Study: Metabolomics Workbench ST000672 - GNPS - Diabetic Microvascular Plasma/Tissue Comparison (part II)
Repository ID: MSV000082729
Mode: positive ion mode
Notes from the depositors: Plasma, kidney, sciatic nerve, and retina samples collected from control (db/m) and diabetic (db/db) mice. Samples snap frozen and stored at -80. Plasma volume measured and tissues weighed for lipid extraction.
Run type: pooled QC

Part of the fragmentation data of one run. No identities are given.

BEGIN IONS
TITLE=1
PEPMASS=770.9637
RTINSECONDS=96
770.963 999
496.343 209
184.072 137
497.335 115
478.328 87
518.321 71
497.351 68
104.108 62
479.317 44
761.436 34
732.311 34
768.515 26
550.249 22
549.244 22
496.315 21
301.921 16
629.235 16
498.351 14
185.074 8
544.328 7
60.086 7
END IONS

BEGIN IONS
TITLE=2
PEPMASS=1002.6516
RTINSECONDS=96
1002.653 999
991.671 502
496.338 176
992.668 129
518.323 116
497.343 22
459.248 18
510.354 17
999.449 16
478.322 15
999.934 14
184.075 13
104.108 12
END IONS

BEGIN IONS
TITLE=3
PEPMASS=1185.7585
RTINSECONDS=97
1185.745 999
518.323 434
1013.656 44
1010.613 40
1013.626 39
519.333 35
459.234 32
970.534 30
496.333 28
104.110 28
459.255 26
992.601 25
519.312 23
845.408 18
1041.687 15
1029.637 15
1015.600 15
1013.671 15
1011.660 15
992.101 15
460.240 14
599.413 12
END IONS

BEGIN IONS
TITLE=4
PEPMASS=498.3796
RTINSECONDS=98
184.073 999
480.335 709
185.076 490
186.078 381
104.108 245
105.111 98
125.001 80
315.279 65
86.098 56
496.760 43
421.262 41
478.327 34
166.062 28
314.277 26
106.112 23
313.275 21
127.004 21
87.101 20
END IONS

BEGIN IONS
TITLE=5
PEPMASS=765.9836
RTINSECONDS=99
518.320 999
459.246 267
765.980 218
519.320 128
460.244 24
END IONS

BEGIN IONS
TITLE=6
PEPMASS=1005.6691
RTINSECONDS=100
1005.672 999
997.676 211
518.318 168
496.335 79
998.660 52
459.244 46
502.355 25
184.071 24
519.320 24
945.502 16
510.342 14
502.333 13
497.337 12
510.360 12
443.270 10
522.343 9
104.109 8
1002.458 7
996.678 7
993.672 7
992.677 7
945.544 7
END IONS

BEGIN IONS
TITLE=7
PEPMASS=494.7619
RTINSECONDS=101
477.214 999
478.217 725
184.076 620
436.170 562
435.175 552
229.003 516
432.190 457
431.196 326
473.272 322
478.317 314
431.184 251
435.158 234
183.041 206
104.108 192
230.005 163
463.763 135
327.968 130
165.030 115
192.950 112
472.797 97
464.276 97
166.034 92
END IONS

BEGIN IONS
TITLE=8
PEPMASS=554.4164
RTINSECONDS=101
496.339 999
184.073 139
478.328 80
104.108 30
END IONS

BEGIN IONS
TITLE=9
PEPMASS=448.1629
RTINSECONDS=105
268.978 999
286.989 343
431.141 193
371.081 136
329.035 121
448.166 116
304.997 72
252.945 67
389.265 51
326.969 48
311.030 38
252.980 25
389.085 23
END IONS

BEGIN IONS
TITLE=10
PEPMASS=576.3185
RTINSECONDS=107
576.320 999
435.168 916
477.218 807
229.002 335
379.109 129
183.042 129
100.114 110
559.287 107
518.312 50
165.030 33
117.010 33
559.400 32
119.089 31
559.804 28
417.173 23
433.803 22
541.370 20
485.257 19
END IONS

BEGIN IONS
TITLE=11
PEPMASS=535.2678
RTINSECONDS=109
535.276 999
476.241 152
59.065 135
476.273 118
492.345 107
492.285 94
475.280 92
104.108 74
327.291 71
260.916 58
319.203 54
460.962 52
184.068 49
504.360 41
477.194 40
475.214 39
419.231 37
307.104 32
86.098 28
328.965 22
240.102 14
533.588 14
END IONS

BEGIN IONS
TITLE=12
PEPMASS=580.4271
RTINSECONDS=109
522.355 999
184.074 135
504.345 65
104.107 29
END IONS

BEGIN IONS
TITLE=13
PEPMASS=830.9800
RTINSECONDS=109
544.330 999
830.977 730
447.244 368
539.301 353
528.362 200
545.331 135
532.319 134
485.255 112
518.333 99
469.279 94
522.353 66
104.112 59
184.079 39
528.346 33
END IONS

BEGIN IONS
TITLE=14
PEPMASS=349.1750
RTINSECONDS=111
349.180 999
314.938 90
296.912 58
286.899 50
269.980 48
331.998 46
330.967 31
268.979 28
328.958 23
307.185 22
254.898 20
207.157 18
236.157 13
331.957 11
81.071 11
73.046 11
331.942 8
332.017 8
END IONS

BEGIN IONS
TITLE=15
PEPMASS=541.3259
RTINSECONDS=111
541.330 999
504.348 122
104.107 110
184.072 90
457.193 89
523.358 73
511.791 57
504.275 55
339.285 48
321.212 47
393.161 38
481.174 37
403.957 36
445.274 31
437.169 30
539.612 29
86.100 25
445.213 19
185.077 17
500.205 16
482.353 16
475.249 16
END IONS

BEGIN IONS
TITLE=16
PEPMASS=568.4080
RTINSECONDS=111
510.354 999
184.073 295
509.262 124
568.405 108
492.344 67
326.966 32
104.107 30
550.333 28
386.967 25
END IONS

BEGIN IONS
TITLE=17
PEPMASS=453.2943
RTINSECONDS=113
453.292 999
313.986 132
329.960 114
328.956 76
312.987 72
333.171 69
315.990 56
100.115 43
393.274 40
327.992 34
314.005 34
393.184 30
329.988 28
436.359 16
333.037 14
330.982 14
327.961 14
319.195 14
315.125 13
315.967 11
436.266 8
393.201 8
END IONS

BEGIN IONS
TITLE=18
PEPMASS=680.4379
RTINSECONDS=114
680.448 999
540.323 464
621.419 181
540.824 170
620.329 131
184.073 117
104.108 79
532.337 66
591.167 63
622.448 56
650.256 54
663.442 50
622.365 47
262.080 47
622.438 39
529.324 38
620.394 38
378.267 35
622.410 35
621.376 29
540.357 28
515.340 27
END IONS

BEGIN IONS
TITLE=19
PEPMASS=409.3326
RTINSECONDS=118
409.330 999
308.202 319
165.087 242
177.092 215
275.193 194
149.025 182
151.078 155
373.306 151
392.270 149
392.293 129
57.075 108
135.082 91
233.150 89
209.124 75
207.143 75
150.033 72
335.256 71
289.209 66
275.164 65
215.142 57
71.089 55
181.089 52
END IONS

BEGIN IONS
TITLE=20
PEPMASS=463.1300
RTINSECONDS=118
281.051 999
223.063 456
207.031 436
297.082 349
371.100 320
355.068 296
463.129 158
265.019 143
266.997 135
445.113 75
341.018 68
149.043 67
446.112 49
248.995 36
324.990 29
191.000 29
167.055 22
END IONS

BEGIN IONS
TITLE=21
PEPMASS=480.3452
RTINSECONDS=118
281.051 999
223.063 729
207.032 474
297.083 462
463.130 408
371.100 379
355.070 323
445.119 168
480.344 166
266.998 128
149.044 105
265.020 81
341.016 66
429.092 54
167.056 45
191.000 33
248.986 31
END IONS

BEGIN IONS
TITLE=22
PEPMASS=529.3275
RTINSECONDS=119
529.326 999
492.344 212
104.108 108
447.974 82
499.796 66
492.278 61
445.208 57
327.281 49
493.341 41
485.189 27
389.956 26
162.944 25
527.662 24
309.208 21
433.201 21
240.094 21
268.974 20
86.099 20
433.256 20
316.951 19
490.780 18
346.017 18
END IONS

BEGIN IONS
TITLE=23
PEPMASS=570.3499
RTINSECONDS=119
570.349 999
511.275 393
512.359 233
386.966 165
372.987 53
104.106 36
511.357 33
433.036 24
370.934 24
184.072 23
312.952 17
446.972 16
146.982 16
432.999 15
365.309 14
185.077 13
494.356 13
326.966 12
493.101 12
390.988 10
467.253 10
388.945 8
END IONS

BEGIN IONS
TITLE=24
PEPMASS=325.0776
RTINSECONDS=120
252.983 999
236.952 318
325.079 230
192.978 174
268.980 170
254.981 170
250.968 96
180.179 34
210.991 29
208.165 29
END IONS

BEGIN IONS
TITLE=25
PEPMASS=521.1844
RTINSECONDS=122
521.185 999
59.063 354
510.360 336
184.072 314
473.264 217
492.346 131
476.294 118
504.253 114
185.076 107
503.327 95
327.971 92
401.211 81
104.107 71
504.268 65
460.957 58
326.969 55
461.203 44
105.110 43
446.947 43
328.951 37
441.354 32
503.353 23
END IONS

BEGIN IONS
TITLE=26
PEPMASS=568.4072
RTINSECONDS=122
510.354 999
184.073 126
568.406 104
492.342 81
104.107 25
END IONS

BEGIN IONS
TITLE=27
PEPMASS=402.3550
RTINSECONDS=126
252.983 999
402.358 578
283.263 569
325.078 350
323.060 100
236.951 92
268.978 78
367.127 67
385.135 65
179.003 48
254.999 47
192.977 43
327.963 24
238.970 20
END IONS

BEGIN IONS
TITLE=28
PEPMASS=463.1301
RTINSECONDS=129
281.051 999
207.030 433
223.064 382
297.079 352
355.067 291
269.980 252
371.100 223
266.997 198
445.114 135
286.997 85
386.094 81
149.045 76
378.264 67
328.969 66
287.995 66
265.033 57
463.126 54
268.985 53
390.095 45
378.280 45
326.965 41
446.181 39
END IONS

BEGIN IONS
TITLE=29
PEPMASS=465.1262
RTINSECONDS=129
345.211 999
327.970 988
283.050 820
281.047 779
327.998 638
357.073 495
326.965 465
225.060 376
448.117 346
207.033 345
373.101 337
326.923 316
388.052 301
402.957 263
299.074 245
343.997 243
282.056 238
460.957 234
405.259 220
271.977 198
465.132 188
386.972 172
END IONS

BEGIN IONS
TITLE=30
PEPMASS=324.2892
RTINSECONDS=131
324.287 999
307.258 169
223.108 151
279.097 97
289.251 74
252.980 70
253.977 56
306.158 41
306.234 41
191.175 36
181.067 35
223.139 35
289.135 30
289.169 30
264.131 28
240.168 27
181.123 24
121.103 19
237.952 18
138.025 14
224.126 9
155.119 7
END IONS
